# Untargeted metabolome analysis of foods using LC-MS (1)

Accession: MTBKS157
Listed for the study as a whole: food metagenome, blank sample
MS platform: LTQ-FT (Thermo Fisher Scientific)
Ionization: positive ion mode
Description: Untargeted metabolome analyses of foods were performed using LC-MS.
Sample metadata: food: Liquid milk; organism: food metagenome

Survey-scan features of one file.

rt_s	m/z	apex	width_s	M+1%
2385	889.735	1.9e5	13	-
2385	889.878	1.2e5	13	-
2385	889.306	1.1e5	11	16
2385	778.518	1.1e5	9	-
2385	1245.027	8.6e4	9	10
2385	1245.227	7.8e4	9	-
2385	890.023	7.6e4	11	-
2385	1244.827	6.9e4	11	21
2385	1245.428	5.8e4	11	-
2385	1037.190	5.5e4	11	-
2385	778.267	4.6e4	13	107
2385	1244.627	4.2e4	11	64
2385	541.974	3.8e4	13	91
2385	890.162	3.5e4	13	-
2385	650.568	3.4e4	17	-
2387	812.933	1.8e5	11	79
2387	778.643	1.0e5	11	-
2387	778.393	8.5e4	13	-
2387	650.368	4.7e4	15	-
2387	862.624	4.2e4	13	-
2387	778.894	3.7e4	11	-
2387	862.825	2.9e4	13	-
2387	650.769	2.6e4	17	-
2389	862.424	4.3e4	9	17
2391	853.412	1.4e5	19	80
2391	853.801	3.5e4	17	-
2391	569.276	3.2e4	15	68
2391	730.867	3.1e4	10	45
2393	975.770	1.7e5	15	-
2393	1002.078	8.5e4	12	-
2393	976.199	5.3e4	14	-
2393	1002.508	4.5e4	13	-
2393	860.764	2.9e4	10	-
2393	854.176	2.8e4	17	-
2393	1105.201	2.8e4	19	-
2395	975.628	1.6e5	13	5
2395	975.485	1.2e5	13	-
2395	975.913	1.1e5	17	-
2395	976.056	8.7e4	15	-
2395	1001.934	7.7e4	10	-
